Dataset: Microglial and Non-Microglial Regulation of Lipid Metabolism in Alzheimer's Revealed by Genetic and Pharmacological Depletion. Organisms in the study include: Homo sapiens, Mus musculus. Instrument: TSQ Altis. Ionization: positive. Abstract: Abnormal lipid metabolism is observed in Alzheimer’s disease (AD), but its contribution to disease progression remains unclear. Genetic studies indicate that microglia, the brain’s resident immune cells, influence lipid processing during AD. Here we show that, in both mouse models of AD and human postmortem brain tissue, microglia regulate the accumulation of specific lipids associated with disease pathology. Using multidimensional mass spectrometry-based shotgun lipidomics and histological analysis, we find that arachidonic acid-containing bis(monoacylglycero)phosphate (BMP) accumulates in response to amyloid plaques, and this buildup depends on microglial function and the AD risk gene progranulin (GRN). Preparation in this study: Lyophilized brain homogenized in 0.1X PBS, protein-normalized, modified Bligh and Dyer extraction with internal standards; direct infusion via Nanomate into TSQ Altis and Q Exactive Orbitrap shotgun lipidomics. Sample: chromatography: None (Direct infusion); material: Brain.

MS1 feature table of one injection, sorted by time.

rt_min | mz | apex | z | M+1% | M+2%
0.74 | 640.5 | 4.4e5 | - | - | -
0.74 | 587.2 | 4.4e5 | - | - | -
0.74 | 916.2 | 4.2e5 | - | - | -
0.74 | 994.6 | 4.0e5 | - | - | -
0.74 | 552.2 | 4.0e5 | - | - | -
0.74 | 868.9 | 4.0e5 | - | - | -
0.74 | 624.3 | 3.9e5 | - | - | -
0.74 | 672.3 | 3.9e5 | - | - | -
0.74 | 675.1 | 3.8e5 | - | - | -
0.74 | 645.3 | 3.7e5 | - | - | -
0.74 | 996.0 | 3.6e5 | - | - | -
0.74 | 718.1 | 3.5e5 | - | - | -
0.74 | 510.2 | 6.5e5 | - | - | -
0.74 | 937.4 | 6.5e5 | - | - | -
0.74 | 589.5 | 5.4e5 | - | - | -
0.74 | 951.6 | 5.0e5 | - | - | -
0.74 | 866.5 | 4.4e5 | - | - | -
0.74 | 886.6 | 4.0e5 | - | - | -
0.74 | 671.6 | 3.9e5 | - | - | -
0.74 | 715.2 | 3.7e5 | - | - | -
0.74 | 961.5 | 3.6e5 | - | - | -
0.74 | 970.6 | 3.5e5 | - | - | -
0.75 | 808.5 | 1.4e6 | - | - | -
0.75 | 807.6 | 8.9e5 | - | - | -
0.75 | 617.0 | 4.5e5 | - | - | -
0.75 | 600.9 | 4.4e5 | - | - | -
0.75 | 880.2 | 4.4e5 | - | - | -
0.75 | 879.5 | 4.1e5 | - | - | -
0.75 | 676.7 | 3.7e5 | - | - | -
0.76 | 568.3 | 6.3e5 | - | - | -
0.76 | 920.2 | 4.3e5 | - | - | -
0.76 | 647.9 | 4.2e5 | - | - | -
0.76 | 715.6 | 4.2e5 | - | - | -
0.76 | 581.2 | 4.2e5 | - | - | -
0.76 | 858.5 | 4.0e5 | - | - | -
0.76 | 862.8 | 3.8e5 | - | - | -
0.76 | 864.4 | 3.7e5 | - | - | -
0.76 | 870.8 | 3.6e5 | - | - | -
0.76 | 938.9 | 3.6e5 | - | - | -
0.77 | 918.6 | 6.6e5 | 1 | 70 | -
0.77 | 917.5 | 4.6e5 | - | - | -
0.77 | 810.1 | 4.5e5 | - | - | -
0.77 | 505.9 | 4.2e5 | - | - | -
0.77 | 568.7 | 4.1e5 | - | - | -
0.77 | 536.5 | 3.6e5 | - | - | -
0.77 | 730.1 | 3.5e5 | - | - | -
0.78 | 823.4 | 9.0e5 | - | - | -
0.78 | 625.2 | 7.7e5 | - | - | -
0.78 | 825.1 | 6.0e5 | - | - | -
0.78 | 826.4 | 6.0e5 | 1 | 71 | -
0.78 | 753.9 | 5.5e5 | - | - | -
0.78 | 910.6 | 5.2e5 | 1 | 83 | -
0.78 | 647.3 | 5.0e5 | - | - | -
0.78 | 822.0 | 4.9e5 | - | - | -
0.78 | 592.0 | 4.7e5 | - | - | -
0.78 | 546.2 | 4.4e5 | - | - | -
0.78 | 654.4 | 4.1e5 | - | - | -
0.78 | 859.4 | 4.0e5 | - | - | -
0.78 | 860.2 | 3.9e5 | - | - | -
0.78 | 540.8 | 3.8e5 | - | - | -
0.78 | 728.9 | 3.7e5 | - | - | -
0.78 | 686.3 | 3.5e5 | - | - | -
0.79 | 747.9 | 4.7e5 | - | - | -
0.79 | 542.1 | 4.5e5 | - | - | -
0.79 | 546.5 | 4.2e5 | - | - | -
0.79 | 964.6 | 3.9e5 | - | - | -
0.79 | 900.5 | 3.9e5 | - | - | -
0.79 | 923.5 | 3.8e5 | 1 | 88 | -
0.79 | 867.0 | 3.6e5 | - | - | -
0.79 | 984.4 | 3.5e5 | - | - | -
0.79 | 926.6 | 3.4e5 | - | - | -
0.79 | 617.4 | 1.2e6 | - | - | -
0.79 | 743.5 | 5.5e5 | - | - | -
0.79 | 928.8 | 5.4e5 | - | - | -
0.79 | 833.3 | 4.9e5 | - | - | -
0.79 | 962.6 | 4.7e5 | - | - | -
0.79 | 620.1 | 4.7e5 | - | - | -
0.79 | 829.5 | 4.4e5 | - | - | -
0.79 | 877.5 | 4.3e5 | 1 | 73 | -
0.79 | 963.1 | 4.3e5 | - | - | -
0.79 | 898.4 | 4.1e5 | - | - | -
0.79 | 882.6 | 3.8e5 | - | - | -
0.79 | 895.4 | 3.8e5 | - | - | -
0.79 | 971.5 | 3.6e5 | - | - | -
0.80 | 550.7 | 6.8e5 | - | - | -
0.80 | 638.5 | 5.0e5 | - | - | -
0.80 | 949.2 | 4.2e5 | - | - | -
0.80 | 689.1 | 3.8e5 | - | - | -
0.80 | 572.6 | 3.8e5 | - | - | -
0.80 | 702.9 | 3.8e5 | - | - | -
0.80 | 981.4 | 3.7e5 | - | - | -
0.80 | 604.4 | 3.7e5 | - | - | -
0.80 | 884.5 | 3.6e5 | - | - | -
0.80 | 608.6 | 3.6e5 | - | - | -
0.80 | 958.5 | 3.5e5 | - | - | -
0.80 | 720.5 | 3.5e5 | - | - | -
0.81 | 820.6 | 1.0e6 | - | - | -
0.81 | 819.7 | 6.7e5 | - | - | -
0.81 | 569.3 | 6.4e5 | - | - | -
0.81 | 801.4 | 5.6e5 | - | - | -
0.81 | 726.5 | 4.9e5 | - | - | -
0.81 | 629.1 | 4.6e5 | - | - | -
0.81 | 602.5 | 4.3e5 | - | - | -
0.81 | 913.9 | 4.1e5 | - | - | -
0.81 | 719.8 | 4.0e5 | - | - | -
0.81 | 912.9 | 3.9e5 | - | - | -
0.81 | 588.3 | 3.8e5 | - | - | -
0.82 | 746.1 | 5.3e5 | - | - | -
0.82 | 749.6 | 5.2e5 | - | - | -
0.82 | 961.8 | 4.5e5 | - | - | -
0.82 | 805.9 | 4.4e5 | - | - | -
0.82 | 643.1 | 4.3e5 | - | - | -
0.82 | 869.3 | 4.2e5 | - | - | -
0.82 | 627.2 | 3.8e5 | - | - | -
0.82 | 735.0 | 3.8e5 | - | - | -
0.82 | 973.3 | 3.5e5 | 1 | 90 | -
0.83 | 595.2 | 2.8e6 | - | - | -
0.83 | 597.2 | 7.7e5 | - | - | -
0.83 | 778.9 | 4.9e5 | - | - | -
0.83 | 677.4 | 4.7e5 | - | - | -
0.83 | 872.4 | 4.2e5 | - | - | -
0.83 | 706.1 | 4.1e5 | - | - | -
0.83 | 967.1 | 4.1e5 | - | - | -
0.83 | 976.5 | 4.0e5 | - | - | -
0.83 | 580.4 | 4.0e5 | - | - | -
0.83 | 664.7 | 3.8e5 | - | - | -
0.83 | 940.9 | 3.5e5 | - | - | -
0.83 | 986.7 | 3.5e5 | - | - | -
0.84 | 553.3 | 1.8e6 | - | - | -
0.84 | 525.2 | 9.3e5 | - | - | -
0.84 | 722.4 | 8.2e5 | - | - | -
0.84 | 555.2 | 6.5e5 | - | - | -
0.84 | 808.7 | 6.0e5 | - | - | -
0.84 | 905.5 | 5.9e5 | 1 | 83 | -
0.84 | 592.7 | 5.8e5 | - | - | -
0.84 | 901.5 | 5.1e5 | - | - | -
0.84 | 909.5 | 5.0e5 | - | - | -
0.84 | 904.6 | 4.9e5 | - | - | -
0.84 | 891.5 | 4.8e5 | - | - | -
0.84 | 721.4 | 4.8e5 | - | - | -
0.84 | 630.2 | 4.5e5 | - | - | -
0.84 | 685.4 | 4.5e5 | - | - | -
0.84 | 662.9 | 4.3e5 | - | - | -
0.84 | 913.5 | 4.3e5 | - | - | -
0.84 | 865.4 | 4.2e5 | - | - | -
0.84 | 916.6 | 4.1e5 | - | - | -
0.84 | 875.7 | 4.0e5 | - | - | -
0.84 | 908.5 | 3.9e5 | - | - | -
0.84 | 800.5 | 6.2e5 | - | - | -
0.84 | 750.2 | 5.0e5 | - | - | -
0.84 | 880.6 | 4.9e5 | - | - | -
0.84 | 786.0 | 4.3e5 | - | - | -
0.84 | 621.0 | 4.1e5 | - | - | -
0.84 | 675.4 | 4.0e5 | - | - | -
0.84 | 982.7 | 3.5e5 | - | - | -
0.85 | 614.3 | 5.8e5 | - | - | -
0.85 | 615.7 | 5.8e5 | - | - | -
0.85 | 592.3 | 5.5e5 | - | - | -
0.85 | 835.4 | 4.9e5 | - | - | -
0.85 | 834.3 | 4.8e5 | 1 | 82 | -
0.85 | 567.7 | 4.4e5 | - | - | -
0.85 | 590.2 | 4.3e5 | - | - | -
0.85 | 954.5 | 3.8e5 | - | - | -
0.85 | 962.1 | 3.8e5 | - | - | -
0.85 | 885.4 | 3.6e5 | - | - | -
0.86 | 512.2 | 2.0e6 | 1 | 49 | -
0.86 | 760.5 | 7.1e5 | - | - | -
0.86 | 936.4 | 5.9e5 | 1 | 86 | -
0.86 | 803.7 | 5.7e5 | - | - | -
0.86 | 934.5 | 5.3e5 | - | - | -
0.86 | 935.4 | 5.3e5 | - | - | -
0.86 | 613.3 | 5.1e5 | - | - | -
0.86 | 745.3 | 4.8e5 | - | - | -
0.86 | 700.7 | 4.6e5 | - | - | -
0.86 | 898.7 | 4.4e5 | - | - | -
0.87 | 854.5 | 1.2e6 | - | - | -
0.87 | 797.5 | 1.2e6 | - | - | -
0.87 | 853.5 | 1.1e6 | - | - | -
0.87 | 850.5 | 8.0e5 | - | - | -
0.87 | 852.3 | 8.0e5 | - | - | -
0.87 | 599.1 | 5.3e5 | - | - | -
0.87 | 752.8 | 5.1e5 | - | - | -
0.87 | 730.6 | 5.1e5 | - | - | -
0.87 | 824.4 | 5.0e5 | - | - | -
0.87 | 748.4 | 4.9e5 | - | - | -
0.87 | 952.5 | 4.8e5 | - | - | -
0.87 | 650.6 | 4.3e5 | - | - | -
0.87 | 949.7 | 4.2e5 | - | - | -
0.87 | 899.5 | 4.1e5 | - | - | -
0.87 | 862.5 | 4.1e5 | - | - | -
0.87 | 729.3 | 4.1e5 | - | - | -
0.87 | 844.2 | 4.0e5 | - | - | -
0.87 | 857.4 | 3.8e5 | - | - | -
0.87 | 918.4 | 3.5e5 | - | - | -
0.88 | 724.4 | 1.3e6 | - | - | -
0.88 | 725.4 | 1.1e6 | 1 | 44 | -
0.88 | 762.4 | 6.3e5 | 1 | 78 | -
0.88 | 754.8 | 5.8e5 | - | - | -
0.88 | 573.0 | 5.3e5 | - | - | -
0.88 | 901.8 | 5.3e5 | - | - | -
